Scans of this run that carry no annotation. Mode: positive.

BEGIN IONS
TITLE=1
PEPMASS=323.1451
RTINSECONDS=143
255.821 100
305.139 82
214.059 66
201.117 64
167.069 62
219.094 62
265.200 62
211.132 61
305.924 57
210.083 55
207.077 54
235.105 52
267.068 52
302.150 50
307.149 50
111.041 48
113.082 48
193.060 48
177.056 46
302.060 43
273.057 41
283.116 41
END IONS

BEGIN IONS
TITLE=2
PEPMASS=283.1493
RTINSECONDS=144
283.151 100
267.164 15
209.115 12
207.097 12
111.072 10
265.144 9
161.098 8
155.117 8
265.106 8
183.097 8
237.124 8
259.025 8
239.097 7
184.099 7
205.130 7
254.119 7
271.046 7
99.003 7
231.143 7
160.117 7
281.140 7
158.997 6
END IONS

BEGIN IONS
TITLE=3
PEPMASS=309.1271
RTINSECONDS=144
309.131 100
307.129 35
307.074 28
307.156 27
233.057 24
273.132 23
123.048 22
221.077 22
249.114 22
250.141 22
166.137 21
227.143 21
291.163 21
161.000 20
159.088 20
209.074 20
237.106 20
265.105 19
290.104 19
261.071 18
300.062 18
300.138 18
END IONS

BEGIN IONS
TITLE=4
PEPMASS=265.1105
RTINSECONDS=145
244.078 100
185.097 89
246.085 89
209.118 84
243.040 82
248.133 82
261.103 82
211.130 79
231.173 79
125.091 76
162.116 76
184.166 74
105.026 71
185.127 68
254.065 68
249.123 66
189.137 61
193.143 61
180.996 58
202.081 58
117.070 55
166.093 55
END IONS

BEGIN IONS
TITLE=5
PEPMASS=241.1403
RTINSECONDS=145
241.139 100
223.136 19
155.109 18
165.052 13
182.086 13
153.054 12
169.070 12
137.058 11
177.090 11
141.092 11
227.097 11
123.081 10
179.069 10
201.026 10
158.992 10
177.045 10
223.103 10
224.134 10
165.078 10
195.110 10
205.118 10
144.105 9
END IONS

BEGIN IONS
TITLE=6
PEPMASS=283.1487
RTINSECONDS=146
283.150 100
265.149 21
158.999 13
267.153 13
109.102 11
186.025 11
244.065 11
262.153 10
121.099 10
209.126 10
261.067 10
277.042 10
141.092 9
201.080 9
162.055 9
225.107 8
95.087 8
105.061 8
165.090 8
179.072 8
247.136 8
257.163 8
END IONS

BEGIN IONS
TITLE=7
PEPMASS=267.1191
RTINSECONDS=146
267.123 100
133.105 24
207.062 23
231.140 23
217.076 22
251.132 22
83.050 22
248.101 19
249.152 19
185.137 19
165.088 18
189.126 18
251.169 18
208.113 17
225.022 17
143.101 17
123.081 16
173.095 16
183.098 16
255.066 16
232.103 15
257.064 15
END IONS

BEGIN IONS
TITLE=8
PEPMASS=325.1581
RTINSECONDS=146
325.160 100
190.223 42
189.013 41
93.076 35
304.195 33
202.047 32
143.084 31
211.100 31
310.142 31
191.114 30
221.132 30
176.021 29
229.121 29
282.181 29
286.294 28
195.069 27
198.089 27
206.979 27
97.037 26
212.102 26
223.006 25
314.972 25
END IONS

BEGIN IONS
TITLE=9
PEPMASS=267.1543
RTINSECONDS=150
267.158 100
249.110 38
250.112 18
174.100 15
189.134 15
185.075 14
211.077 13
137.095 13
249.149 13
204.082 12
233.127 12
85.040 12
170.077 12
207.143 12
193.090 11
209.085 11
209.122 11
133.100 10
96.978 10
137.063 10
253.073 10
189.170 9
END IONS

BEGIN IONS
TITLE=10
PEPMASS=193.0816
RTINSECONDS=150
193.082 100
133.079 24
174.973 23
185.043 22
176.979 21
120.080 19
115.109 18
158.964 18
166.091 18
150.064 17
154.970 15
157.087 15
152.071 14
156.040 9
187.028 8
END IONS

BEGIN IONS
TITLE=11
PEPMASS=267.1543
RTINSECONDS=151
267.156 100
249.114 44
149.094 25
183.100 25
249.081 25
153.035 21
191.106 21
194.102 21
229.125 21
147.107 21
110.061 19
241.128 19
250.097 19
158.074 18
184.991 16
228.122 16
250.185 16
215.030 16
188.111 15
163.114 15
209.082 15
231.137 15
END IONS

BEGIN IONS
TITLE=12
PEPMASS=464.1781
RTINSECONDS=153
265.145 100
107.048 56
153.122 45
281.139 42
266.151 41
341.173 38
237.121 38
417.127 38
139.044 37
307.129 36
339.110 35
217.126 34
283.151 34
426.276 34
449.161 34
299.231 33
176.103 32
335.123 32
445.183 32
181.048 31
267.141 31
291.087 31
END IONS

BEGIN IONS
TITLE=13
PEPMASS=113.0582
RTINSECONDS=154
113.061 100
96.080 13
END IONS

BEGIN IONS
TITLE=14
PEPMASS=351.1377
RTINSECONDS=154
351.141 100
163.073 19
197.070 18
210.083 18
218.101 16
153.129 15
237.039 15
87.045 15
246.042 15
219.023 14
239.125 14
136.060 13
165.073 13
186.117 13
294.144 13
333.161 13
206.035 13
250.107 13
228.137 12
238.067 12
240.093 12
250.072 12
END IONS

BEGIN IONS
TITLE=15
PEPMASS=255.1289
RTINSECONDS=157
195.100 100
255.128 45
196.104 44
109.066 35
238.141 30
215.097 27
209.076 26
236.059 25
226.117 23
113.062 22
245.068 21
181.083 20
243.089 20
151.112 19
193.123 19
196.183 19
182.078 17
221.107 17
253.143 17
107.081 17
237.149 17
133.063 16
END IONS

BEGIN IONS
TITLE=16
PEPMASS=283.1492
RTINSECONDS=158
283.152 100
247.133 14
237.226 12
175.089 11
176.063 11
193.087 10
183.098 10
223.133 10
119.054 9
149.136 9
99.046 9
259.083 9
140.056 9
170.961 9
251.087 9
264.124 8
264.160 8
203.053 8
85.064 8
193.137 8
201.063 8
255.127 8
END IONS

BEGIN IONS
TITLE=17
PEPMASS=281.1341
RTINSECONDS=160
281.134 100
241.140 12
209.131 12
110.025 11
123.044 11
203.070 11
177.090 11
188.078 11
264.159 11
129.128 11
134.023 10
185.129 10
189.087 10
265.114 10
114.970 10
237.084 10
247.080 10
257.074 10
125.087 10
183.108 10
250.182 10
143.060 9
END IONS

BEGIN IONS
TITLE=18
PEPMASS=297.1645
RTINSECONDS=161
297.168 100
279.075 15
175.034 14
206.089 14
155.029 12
181.058 12
218.066 12
221.120 12
141.133 12
184.153 11
147.109 11
203.104 11
227.160 11
96.090 11
197.079 11
161.007 10
262.166 10
137.058 10
253.082 10
239.106 10
254.072 10
277.073 10
END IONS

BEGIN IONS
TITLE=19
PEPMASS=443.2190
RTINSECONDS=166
239.088 100
227.127 63
267.153 30
441.242 28
123.044 19
229.086 18
249.113 18
182.083 17
213.064 17
239.135 17
201.092 17
251.185 17
397.187 17
424.190 17
248.086 16
276.066 16
440.898 16
84.086 16
167.101 16
176.116 16
213.168 16
165.086 15
END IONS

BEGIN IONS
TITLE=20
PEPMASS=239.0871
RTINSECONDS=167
239.089 100
99.045 5
133.004 5
208.084 3
107.085 3
95.050 3
121.092 3
189.096 3
141.086 3
159.090 3
177.056 3
223.133 3
223.169 3
135.121 3
221.159 2
223.093 2
221.052 2
147.110 2
165.089 2
197.085 2
157.095 2
160.051 2
END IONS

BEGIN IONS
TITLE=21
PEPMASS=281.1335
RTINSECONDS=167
281.137 100
165.092 17
175.113 11
107.087 10
123.037 8
237.106 8
262.167 8
241.168 8
151.037 7
262.070 7
157.122 7
183.103 7
99.043 7
155.104 7
208.127 7
247.127 7
139.034 6
205.016 6
125.091 6
132.098 6
166.065 6
219.103 6
END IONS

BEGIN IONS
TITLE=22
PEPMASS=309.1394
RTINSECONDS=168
309.144 100
139.050 11
291.132 8
99.080 4
121.039 4
214.073 3
139.026 3
95.048 2
294.185 2
187.050 2
97.043 2
133.148 2
164.051 2
157.119 2
249.146 2
266.054 2
111.081 2
165.071 2
199.066 2
275.146 2
155.107 2
237.023 2
END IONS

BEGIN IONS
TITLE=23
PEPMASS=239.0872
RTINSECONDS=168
239.090 100
120.080 21
192.103 21
107.083 15
220.101 11
99.044 10
155.069 9
193.087 7
183.095 7
217.096 7
97.064 7
123.042 6
163.061 6
167.093 6
193.095 6
221.119 6
121.084 5
166.086 5
155.111 5
207.103 5
158.067 5
185.067 5
END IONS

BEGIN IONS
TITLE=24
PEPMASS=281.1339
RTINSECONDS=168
281.136 100
265.138 25
139.037 22
123.041 20
269.102 15
263.154 14
264.137 14
207.101 14
139.113 13
97.023 13
215.004 12
249.078 12
269.069 12
136.078 11
264.966 11
184.074 11
239.088 11
179.179 11
225.109 11
237.161 11
247.127 11
263.092 11
END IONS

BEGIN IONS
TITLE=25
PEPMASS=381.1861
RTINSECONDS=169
363.154 100
345.146 74
346.146 21
363.117 16
121.041 13
327.130 13
123.043 11
139.047 11
95.099 9
208.110 9
362.110 9
313.913 8
365.156 8
226.087 8
268.175 8
364.162 8
85.033 8
83.083 7
133.029 7
157.019 7
247.092 7
302.108 7
END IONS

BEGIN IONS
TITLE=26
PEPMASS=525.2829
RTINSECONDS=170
241.104 100
309.143 61
525.284 28
181.050 23
310.150 20
307.149 20
219.107 16
415.157 16
283.148 15
499.696 14
239.129 13
237.110 12
287.127 12
307.069 12
240.139 11
275.078 11
113.058 11
183.008 11
265.137 11
308.122 11
220.105 11
228.131 11
END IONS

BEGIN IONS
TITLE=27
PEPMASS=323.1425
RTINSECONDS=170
323.147 100
181.088 24
269.086 15
99.048 15
305.175 15
271.148 14
311.107 14
282.094 14
305.060 14
105.069 13
321.132 13
247.122 13
125.093 13
165.078 13
161.093 12
224.076 12
277.046 12
95.083 12
300.076 12
147.078 11
173.152 11
167.077 11
END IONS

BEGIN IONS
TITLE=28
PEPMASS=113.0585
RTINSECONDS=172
113.059 100
93.065 18
END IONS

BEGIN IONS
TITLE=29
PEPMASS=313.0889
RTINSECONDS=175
151.040 100
311.097 43
123.119 34
152.044 32
176.076 32
252.164 32
138.135 31
188.062 30
211.071 30
123.039 28
101.064 27
149.062 27
170.137 27
271.109 27
311.171 26
97.029 25
105.032 25
211.094 25
277.149 25
231.119 24
237.115 24
267.130 24
END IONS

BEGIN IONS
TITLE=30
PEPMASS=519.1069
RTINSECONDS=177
519.110 100
267.157 30
445.178 29
501.101 29
193.046 28
181.049 25
249.087 19
268.163 19
343.099 19
446.189 19
517.033 18
159.075 17
296.084 17
305.140 17
495.557 16
268.123 16
307.149 16
249.140 15
266.140 15
320.068 15
517.490 15
193.082 15
END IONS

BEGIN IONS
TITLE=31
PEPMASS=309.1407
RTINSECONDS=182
309.142 100
307.152 34
289.151 23
169.123 19
291.136 18
263.112 17
302.146 17
273.126 14
175.111 14
163.071 13
204.116 13
83.049 13
151.074 13
243.142 13
269.080 13
266.156 12
301.129 12
107.085 12
113.056 12
212.085 12
214.079 12
292.187 12
END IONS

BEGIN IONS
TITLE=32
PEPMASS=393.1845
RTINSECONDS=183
393.190 100
322.203 29
323.076 26
235.084 24
216.153 21
345.111 20
349.083 20
289.118 19
298.141 19
181.015 19
181.040 19
333.144 19
307.263 18
357.200 18
357.253 17
178.059 17
281.032 17
132.098 16
234.016 16
243.015 16
275.084 16
332.156 16
END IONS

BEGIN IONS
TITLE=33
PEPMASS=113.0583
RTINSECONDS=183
113.061 100
96.082 10
78.223 5
END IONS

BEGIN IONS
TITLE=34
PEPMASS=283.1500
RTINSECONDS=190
283.152 100
183.101 63
119.087 40
274.140 29
137.098 27
263.914 27
121.072 26
265.232 25
108.052 24
111.085 24
191.075 24
227.056 24
170.068 23
178.146 23
249.150 23
123.046 22
156.060 22
218.069 22
107.087 21
125.051 21
161.096 21
197.132 21
END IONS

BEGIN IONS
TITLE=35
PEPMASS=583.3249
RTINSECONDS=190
583.328 100
267.149 39
279.142 39
581.308 36
297.162 28
283.151 27
480.137 22
312.117 20
424.666 20
431.725 19
153.040 19
207.094 19
307.122 19
581.350 19
277.084 18
292.092 18
323.086 18
137.021 17
197.076 17
241.103 17
167.031 16
471.241 16
END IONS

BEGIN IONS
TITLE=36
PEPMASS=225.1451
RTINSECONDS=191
225.147 100
180.073 29
187.083 22
206.087 22
209.152 21
193.082 20
119.084 19
167.078 18
187.053 18
93.074 17
147.119 17
155.054 17
196.065 17
146.933 16
173.092 16
207.134 16
131.086 15
177.058 15
214.070 15
89.061 15
121.062 14
163.111 14
END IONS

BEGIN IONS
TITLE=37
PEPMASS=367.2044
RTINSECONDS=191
367.208 100
365.194 33
157.097 14
193.123 14
319.125 14
236.248 14
333.212 13
107.036 13
139.033 13
300.162 13
350.174 12
365.091 12
167.088 12
188.065 12
95.052 11
161.103 11
244.087 11
330.090 11
351.209 11
315.663 11
365.153 11
211.140 10
END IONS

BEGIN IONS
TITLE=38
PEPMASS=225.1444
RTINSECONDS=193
225.147 100
125.096 26
209.139 19
217.050 19
192.093 18
95.081 18
169.086 16
155.062 16
189.137 16
223.094 16
109.125 15
165.088 15
179.107 15
181.125 15
203.161 15
215.042 15
179.086 14
208.139 13
207.097 13
167.067 11
207.143 11
119.082 11
END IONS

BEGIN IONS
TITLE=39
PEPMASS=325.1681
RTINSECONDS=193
113.059 100
323.184 85
323.149 83
224.984 61
95.052 54
265.177 52
197.079 51
231.146 51
213.113 48
151.122 45
223.133 45
287.107 45
123.044 42
139.066 42
227.143 42
241.035 42
251.163 42
305.182 42
323.101 42
103.074 41
159.015 41
107.042 39
END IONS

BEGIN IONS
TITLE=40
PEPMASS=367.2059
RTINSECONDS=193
367.207 100
365.155 22
365.192 16
198.036 15
333.180 15
349.193 14
196.090 14
309.161 13
213.092 12
171.083 11
348.140 11
139.035 11
211.109 11
305.151 11
319.129 11
88.079 10
213.114 10
323.108 10
171.102 10
189.096 10
202.092 9
211.132 9
END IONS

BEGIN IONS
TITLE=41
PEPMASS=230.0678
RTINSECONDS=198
215.024 100
230.069 76
105.033 71
149.060 40
197.011 38
150.070 36
184.174 32
126.064 27
152.063 26
195.018 26
211.137 25
212.096 25
217.032 25
85.064 24
101.036 23
225.066 23
181.031 23
179.001 22
99.044 20
145.019 20
151.065 20
171.138 20
END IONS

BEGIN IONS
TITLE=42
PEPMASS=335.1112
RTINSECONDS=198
320.104 100
207.057 89
333.168 83
105.035 72
215.101 70
255.006 70
301.184 70
249.043 69
263.091 69
194.074 65
163.081 63
211.100 61
253.035 61
299.142 61
133.086 59
143.106 59
274.074 59
111.041 57
230.067 57
243.226 57
277.136 56
97.068 54
END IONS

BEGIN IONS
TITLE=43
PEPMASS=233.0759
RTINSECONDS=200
233.079 100
215.123 12
173.082 7
95.085 7
171.086 6
229.038 6
125.060 5
181.125 5
199.077 5
184.074 4
219.055 4
101.058 4
168.111 4
174.092 4
169.089 4
217.161 4
214.146 3
152.046 3
206.067 3
187.091 3
197.118 2
179.136 1
END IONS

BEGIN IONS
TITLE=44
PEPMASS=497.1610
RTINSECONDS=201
151.037 100
313.088 35
267.155 35
181.048 32
251.160 27
185.082 27
267.123 26
495.259 26
159.115 22
299.181 22
200.076 21
265.167 20
239.097 20
137.065 19
169.052 19
374.092 19
261.134 18
123.046 18
152.045 17
221.043 17
252.168 17
291.048 17
END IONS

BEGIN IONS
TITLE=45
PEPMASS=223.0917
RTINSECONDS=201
223.090 100
99.048 33
162.088 26
125.093 26
215.056 22
187.084 21
202.056 21
163.114 20
99.001 18
159.123 18
204.090 17
216.015 17
205.124 15
137.032 14
207.140 14
169.058 12
211.039 8
END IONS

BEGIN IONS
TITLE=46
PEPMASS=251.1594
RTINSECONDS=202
251.161 100
162.015 6
239.060 5
227.086 5
179.064 5
78.975 4
125.100 4
242.109 4
107.083 4
144.108 4
175.082 4
176.055 4
219.082 4
155.025 4
97.063 3
99.042 3
165.025 3
192.140 3
209.107 3
215.100 3
233.164 3
191.037 3
END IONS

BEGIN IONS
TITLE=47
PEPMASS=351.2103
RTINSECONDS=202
351.214 100
349.168 11
333.201 5
336.182 4
292.119 4
143.108 4
293.172 4
200.082 4
272.152 4
123.989 3
169.032 3
334.203 3
109.062 3
148.121 3
305.123 3
342.175 3
349.200 3
157.055 3
335.087 3
110.955 3
317.172 3
181.085 3
END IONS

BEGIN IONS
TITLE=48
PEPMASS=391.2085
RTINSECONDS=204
391.210 100
311.093 56
133.086 53
277.099 53
259.121 51
167.066 49
197.121 47
302.208 47
332.166 47
320.714 45
245.115 44
95.062 43
299.090 43
389.155 43
389.199 43
312.190 41
168.065 40
218.993 40
228.155 39
251.118 39
135.009 37
380.726 37
END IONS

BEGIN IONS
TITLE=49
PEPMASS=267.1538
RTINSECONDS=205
267.154 100
187.080 18
233.118 17
107.083 17
219.096 15
220.185 15
249.066 14
183.097 13
95.095 13
143.113 13
249.143 13
223.138 12
189.159 11
213.141 11
232.131 11
251.172 11
251.210 11
141.045 10
237.038 10
233.078 9
149.097 9
149.133 9
END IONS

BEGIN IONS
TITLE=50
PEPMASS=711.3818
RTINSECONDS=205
711.385 100
365.200 36
473.246 22
381.142 21
592.697 18
367.205 18
504.718 18
707.126 17
375.101 17
403.181 17
301.046 16
351.214 16
329.117 16
455.228 16
113.103 15
346.138 15
235.025 15
235.102 15
383.233 15
474.229 15
531.198 15
171.075 14
END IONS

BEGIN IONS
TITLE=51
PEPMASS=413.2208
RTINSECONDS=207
413.222 100
411.206 44
402.114 40
271.066 30
147.107 28
411.232 28
181.090 26
292.037 26
167.116 25
91.053 24
103.079 24
336.087 24
244.074 23
277.218 23
89.065 23
130.091 23
248.114 23
171.081 22
269.138 22
97.025 21
101.062 21
169.058 21
END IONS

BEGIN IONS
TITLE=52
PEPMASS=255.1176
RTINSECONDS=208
255.119 100
239.166 33
229.074 32
181.087 28
219.076 28
141.087 27
169.088 25
251.255 24
237.160 21
105.030 20
221.120 20
179.107 19
210.161 19
233.203 19
252.044 19
149.060 18
212.105 18
226.055 18
99.070 17
193.151 17
137.098 16
170.087 16
END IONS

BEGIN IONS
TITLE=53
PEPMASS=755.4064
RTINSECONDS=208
755.413 100
313.127 28
196.130 21
459.770 21
752.403 21
396.218 21
313.053 20
546.170 20
696.796 19
751.906 19
753.731 19
407.200 18
339.124 18
349.175 18
450.199 18
258.110 17
553.529 17
663.379 17
172.080 17
307.167 17
370.189 17
423.243 17
END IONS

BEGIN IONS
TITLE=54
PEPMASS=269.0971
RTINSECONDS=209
269.099 100
205.039 5
215.054 4
195.144 4
184.071 3
238.116 3
234.128 3
99.042 3
166.093 3
174.142 3
221.124 3
180.009 3
189.129 3
267.114 3
137.105 3
163.071 3
125.095 2
201.086 2
223.103 2
236.145 2
257.119 2
173.061 2
END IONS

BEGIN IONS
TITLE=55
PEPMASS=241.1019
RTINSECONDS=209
241.105 100
225.155 18
223.133 13
211.077 12
205.134 11
114.088 11
207.163 10
230.073 10
162.055 10
239.122 10
149.099 9
196.091 9
123.116 9
141.126 9
85.064 9
154.119 9
131.082 9
167.070 9
225.005 9
140.141 8
177.095 8
205.159 8
END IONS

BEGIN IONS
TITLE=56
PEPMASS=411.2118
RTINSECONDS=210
411.215 100
239.149 33
349.189 23
377.259 23
216.118 21
215.071 20
173.135 19
303.189 19
147.110 19
89.054 18
133.085 18
259.139 18
364.251 18
209.105 18
265.164 18
345.250 18
409.261 18
99.080 17
408.699 17
123.044 17
213.123 17
216.074 17
END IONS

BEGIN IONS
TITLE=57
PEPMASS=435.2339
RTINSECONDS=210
435.239 100
133.087 25
433.255 24
207.101 21
401.153 19
417.215 16
231.128 14
259.103 13
381.170 13
249.112 12
93.053 12
209.117 12
190.101 12
283.060 12
307.155 12
83.049 11
273.135 11
433.232 11
165.132 11
182.054 11
237.183 11
239.085 11
END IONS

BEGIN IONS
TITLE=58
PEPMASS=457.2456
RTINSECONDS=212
457.252 100
133.086 72
455.262 41
181.087 39
454.749 38
298.133 37
273.103 32
455.186 32
452.691 30
233.071 29
142.019 28
326.204 28
454.254 25
133.130 24
168.075 24
225.109 24
344.152 24
439.138 24
380.105 23
166.085 22
446.263 22
127.041 22
END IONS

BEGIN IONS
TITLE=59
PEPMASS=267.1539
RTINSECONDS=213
267.154 100
249.148 24
143.091 22
208.147 22
210.120 22
102.092 22
209.115 22
179.107 21
127.077 21
249.197 19
91.055 18
173.071 18
263.063 18
151.075 17
137.097 17
251.074 16
129.071 15
183.062 14
249.068 14
99.046 14
129.128 14
135.099 14
END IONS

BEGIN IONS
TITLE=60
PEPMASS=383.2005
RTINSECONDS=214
383.199 100
155.106 50
364.251 49
381.188 42
381.222 42
167.072 42
280.127 37
146.063 36
147.119 36
291.075 36
166.070 35
170.126 34
247.087 33
210.088 32
177.084 31
261.100 31
165.055 30
179.048 30
209.076 30
307.078 29
319.111 29
107.089 28
END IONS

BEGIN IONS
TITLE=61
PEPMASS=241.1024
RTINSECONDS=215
241.105 100
207.141 11
229.125 11
186.087 9
111.079 8
193.051 7
222.084 7
221.102 7
223.123 7
167.142 7
191.139 7
125.100 7
183.103 7
190.097 7
145.051 6
178.096 6
179.150 6
164.115 6
165.101 6
125.018 6
167.072 5
99.046 5
END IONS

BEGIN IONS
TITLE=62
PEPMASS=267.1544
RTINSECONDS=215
267.156 100
249.148 20
135.101 15
233.042 12
231.146 11
105.063 11
202.084 11
129.053 10
265.092 10
137.056 9
122.104 9
189.127 9
249.106 9
195.110 9
153.129 8
138.086 8
188.149 8
205.161 8
209.039 8
229.070 8
239.128 8
121.110 7
END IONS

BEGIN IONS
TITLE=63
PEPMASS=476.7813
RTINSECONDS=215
267.153 100
133.084 99
89.059 90
454.269 87
103.077 70
177.112 62
225.091 58
265.142 58
261.132 57
440.090 57
233.091 55
305.172 54
293.161 52
324.064 52
99.046 51
249.141 51
273.027 51
385.218 51
146.092 49
163.076 49
195.118 49
203.059 49
END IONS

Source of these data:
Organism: Homo sapiens
Instrument: maXis
Preparation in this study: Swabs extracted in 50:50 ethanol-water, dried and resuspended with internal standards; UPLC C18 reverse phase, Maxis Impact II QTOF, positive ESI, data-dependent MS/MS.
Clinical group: healthy
Time: Week 4
Material: skin swab, lower back
Method: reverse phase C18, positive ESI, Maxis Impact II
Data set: Lululemon clothes study
